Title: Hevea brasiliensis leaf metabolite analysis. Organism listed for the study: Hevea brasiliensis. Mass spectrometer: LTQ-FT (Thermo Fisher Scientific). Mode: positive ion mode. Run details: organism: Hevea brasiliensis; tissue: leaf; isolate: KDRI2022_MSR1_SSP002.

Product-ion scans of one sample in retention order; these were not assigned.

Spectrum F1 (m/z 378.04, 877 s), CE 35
m/z,Abund
309.98,100

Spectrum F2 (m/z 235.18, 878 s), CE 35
m/z,Abund
86.09,100

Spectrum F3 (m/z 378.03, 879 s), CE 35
m/z,Abund
309.97,100

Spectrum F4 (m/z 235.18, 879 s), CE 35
m/z,Abund
86.10,100

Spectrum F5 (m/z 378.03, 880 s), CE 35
m/z,Abund
254.60,9
267.08,7
309.94,100

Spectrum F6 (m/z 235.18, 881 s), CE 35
m/z,Abund
86.10,100

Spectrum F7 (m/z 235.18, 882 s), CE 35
m/z,Abund
86.09,100

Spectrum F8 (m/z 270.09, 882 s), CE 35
m/z,Abund
185.13,33
243.10,100

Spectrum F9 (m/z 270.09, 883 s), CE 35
m/z,Abund
185.07,35
212.09,4
243.09,100

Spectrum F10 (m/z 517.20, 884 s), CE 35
m/z,Abund
269.64,10
270.25,65
330.24,8
347.15,18
353.89,8
355.15,53
388.24,11
393.25,14
397.04,12
401.73,9
402.58,6
427.22,9
429.13,7
432.16,100
473.34,9
479.39,6
499.31,13
507.81,8

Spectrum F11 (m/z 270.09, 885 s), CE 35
m/z,Abund
185.04,32
212.17,3
243.07,100

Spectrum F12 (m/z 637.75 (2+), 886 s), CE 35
m/z,Abund
221.11,58
222.07,57
270.16,34
365.47,69
390.29,53
417.27,55
425.11,100
475.58,45
476.43,35
497.27,29
507.20,33
529.89,31
570.23,35
592.31,31
605.37,44
620.40,31
625.85,56
828.98,31

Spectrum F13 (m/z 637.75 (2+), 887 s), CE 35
m/z,Abund
206.25,14
222.21,13
264.11,13
339.34,18
390.28,11
391.14,18
397.59,25
399.12,44
417.36,18
425.26,100
426.39,27
475.32,12
476.38,20
477.12,14
514.04,15
563.33,19
591.26,23
605.32,47

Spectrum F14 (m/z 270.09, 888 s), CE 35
m/z,Abund
185.03,34
243.09,100

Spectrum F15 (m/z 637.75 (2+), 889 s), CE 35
m/z,Abund
325.11,18
334.07,34
389.57,28
425.35,100
428.29,18
474.23,28
476.16,39
507.42,32
513.11,30
575.22,20
590.89,80
591.98,24
599.29,21
604.47,22
605.30,43
606.32,24
610.37,18
803.90,20

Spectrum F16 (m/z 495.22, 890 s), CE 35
m/z,Abund
248.18,11
305.29,9
321.29,13
322.16,14
333.23,100
346.99,29
365.35,8
371.28,19
427.14,19
433.25,7
449.36,38
459.31,13
466.51,31
471.22,7
477.29,31
478.24,15
481.60,12
484.29,12

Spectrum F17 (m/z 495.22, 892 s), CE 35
m/z,Abund
248.21,11
314.99,14
333.35,100
347.31,19
361.64,11
364.20,9
365.04,11
370.73,33
372.04,12
373.31,8
410.36,18
412.65,13
428.03,13
431.35,11
449.30,19
451.63,13
477.06,14
478.21,23

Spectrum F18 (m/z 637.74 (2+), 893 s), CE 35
m/z,Abund
222.06,33
397.41,51
398.40,39
399.44,25
409.21,40
414.17,24
417.38,30
425.30,98
426.15,53
475.95,49
487.98,27
507.28,81
594.00,25
605.47,59
606.40,28
609.38,30
619.25,100
622.38,26

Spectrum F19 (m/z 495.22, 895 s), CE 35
m/z,Abund
193.00,15
248.25,16
286.19,12
299.23,22
305.05,17
333.11,100
347.10,14
363.37,14
371.90,10
410.22,12
427.10,14
433.31,25
449.04,28
450.19,13
464.89,15
468.24,10
477.36,71
486.02,13

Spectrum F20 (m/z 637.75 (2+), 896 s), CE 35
m/z,Abund
188.29,21
221.29,40
222.13,31
306.24,29
319.22,44
367.23,36
397.38,71
399.53,62
416.14,35
417.29,24
425.31,100
467.14,21
476.34,57
491.83,20
507.52,61
535.12,33
605.27,31
619.16,50

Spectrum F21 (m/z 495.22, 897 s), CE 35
m/z,Abund
213.14,9
248.35,11
315.26,18
325.87,10
333.17,100
334.25,9
347.07,34
370.90,41
410.05,9
421.07,11
433.28,12
435.33,11
449.14,72
457.13,33
458.20,22
477.30,18
478.12,23
479.67,18

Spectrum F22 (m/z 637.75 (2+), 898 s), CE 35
m/z,Abund
222.06,32
355.51,21
390.17,39
395.17,30
398.23,57
399.41,29
417.06,31
425.18,71
426.34,50
475.31,48
476.22,46
506.14,45
525.23,100
557.33,61
610.09,54
618.07,36
620.30,48
752.89,26

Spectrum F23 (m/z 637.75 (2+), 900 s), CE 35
m/z,Abund
297.36,36
337.04,16
349.21,24
360.14,16
395.52,22
398.23,25
425.28,100
426.31,35
476.32,48
507.40,42
552.90,16
589.43,29
591.02,50
604.63,15
616.08,19
619.11,70
625.20,21
829.48,21

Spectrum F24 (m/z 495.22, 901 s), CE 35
m/z,Abund
248.07,13
333.12,23
347.13,12
348.30,9
368.98,11
371.00,15
371.97,8
392.32,8
417.44,4
427.15,5
433.04,5
447.79,9
449.14,100
467.00,8
476.05,5
477.13,20
478.12,10
478.79,4

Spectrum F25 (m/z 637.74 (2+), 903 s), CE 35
m/z,Abund
195.30,29
223.22,24
319.00,30
348.72,26
378.71,25
390.05,66
398.29,43
399.42,35
425.23,100
426.27,42
475.58,50
557.17,24
581.22,41
582.13,22
591.02,95
605.37,63
619.13,67
620.21,39

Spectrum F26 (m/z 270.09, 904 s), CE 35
m/z,Abund
185.10,36
212.08,3
243.15,100

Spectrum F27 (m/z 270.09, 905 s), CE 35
m/z,Abund
185.03,37
212.12,3
243.09,100

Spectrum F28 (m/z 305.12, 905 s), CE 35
m/z,Abund
143.07,100
185.15,10

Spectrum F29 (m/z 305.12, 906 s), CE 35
m/z,Abund
143.08,100
185.13,10

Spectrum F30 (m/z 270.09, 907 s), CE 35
m/z,Abund
185.09,28
212.13,3
243.07,100

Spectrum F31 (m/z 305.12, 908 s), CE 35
m/z,Abund
143.12,100
185.10,16

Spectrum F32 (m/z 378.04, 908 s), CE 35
m/z,Abund
309.95,100

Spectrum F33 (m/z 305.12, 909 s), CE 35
m/z,Abund
143.08,100
185.06,13

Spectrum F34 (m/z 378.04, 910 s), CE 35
m/z,Abund
309.98,100

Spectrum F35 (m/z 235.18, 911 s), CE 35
m/z,Abund
86.10,100

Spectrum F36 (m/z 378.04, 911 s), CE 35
m/z,Abund
309.92,100

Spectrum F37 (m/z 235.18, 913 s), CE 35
m/z,Abund
86.08,100

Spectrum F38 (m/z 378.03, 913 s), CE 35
m/z,Abund
309.98,100

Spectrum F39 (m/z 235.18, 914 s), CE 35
m/z,Abund
86.09,100

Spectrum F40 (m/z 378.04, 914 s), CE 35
m/z,Abund
309.96,100

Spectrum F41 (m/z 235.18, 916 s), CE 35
m/z,Abund
86.10,100

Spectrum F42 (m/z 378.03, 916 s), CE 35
m/z,Abund
309.97,100

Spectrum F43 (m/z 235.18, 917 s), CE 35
m/z,Abund
86.11,100

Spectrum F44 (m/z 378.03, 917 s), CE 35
m/z,Abund
309.96,100

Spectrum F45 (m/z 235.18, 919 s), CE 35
m/z,Abund
86.09,100

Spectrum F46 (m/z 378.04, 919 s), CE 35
m/z,Abund
309.96,100

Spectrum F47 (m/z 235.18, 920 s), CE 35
m/z,Abund
86.10,100

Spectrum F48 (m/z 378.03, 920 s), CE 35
m/z,Abund
309.97,100

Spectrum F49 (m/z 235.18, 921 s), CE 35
m/z,Abund
86.13,100

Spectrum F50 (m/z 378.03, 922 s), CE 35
m/z,Abund
309.97,100

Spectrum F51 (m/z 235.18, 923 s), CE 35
m/z,Abund
86.08,100

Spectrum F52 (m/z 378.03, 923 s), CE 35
m/z,Abund
309.98,100

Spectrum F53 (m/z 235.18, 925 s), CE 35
m/z,Abund
86.11,100

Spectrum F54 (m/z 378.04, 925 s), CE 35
m/z,Abund
309.97,100

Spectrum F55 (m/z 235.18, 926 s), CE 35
m/z,Abund
86.12,100

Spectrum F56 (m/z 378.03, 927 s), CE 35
m/z,Abund
309.96,100

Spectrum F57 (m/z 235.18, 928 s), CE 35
m/z,Abund
86.12,100

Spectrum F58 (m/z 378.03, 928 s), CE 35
m/z,Abund
309.95,100

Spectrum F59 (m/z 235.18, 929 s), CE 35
m/z,Abund
86.09,100

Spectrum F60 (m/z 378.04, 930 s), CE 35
m/z,Abund
309.99,100

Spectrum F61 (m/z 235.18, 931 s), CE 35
m/z,Abund
86.11,100

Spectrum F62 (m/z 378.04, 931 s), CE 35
m/z,Abund
309.97,100

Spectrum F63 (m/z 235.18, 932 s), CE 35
m/z,Abund
86.17,100

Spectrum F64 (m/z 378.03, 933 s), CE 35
m/z,Abund
309.97,100

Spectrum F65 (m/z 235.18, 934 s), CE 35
m/z,Abund
86.10,100

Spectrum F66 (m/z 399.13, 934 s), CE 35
m/z,Abund
185.08,14
203.06,4
237.13,61
351.18,100
381.04,13
384.09,6

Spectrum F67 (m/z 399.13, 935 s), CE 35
m/z,Abund
185.05,15
237.07,56
351.17,100
374.92,5
381.17,11
384.08,9

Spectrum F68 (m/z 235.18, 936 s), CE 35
m/z,Abund
86.11,100

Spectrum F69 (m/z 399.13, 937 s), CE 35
m/z,Abund
185.16,15
203.14,3
237.14,53
351.13,100
374.52,5
381.11,16
384.20,5

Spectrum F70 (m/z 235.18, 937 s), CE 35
m/z,Abund
86.11,100

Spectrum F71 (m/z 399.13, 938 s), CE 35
m/z,Abund
185.03,10
203.05,5
237.07,41
351.09,100
374.69,7
381.16,15
384.14,8

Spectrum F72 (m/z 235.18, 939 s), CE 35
m/z,Abund
86.10,100

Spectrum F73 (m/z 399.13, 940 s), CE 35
m/z,Abund
185.08,10
203.14,4
237.18,45
351.20,100
374.58,4
381.18,7
384.15,5

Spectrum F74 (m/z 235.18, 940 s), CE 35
m/z,Abund
86.10,100
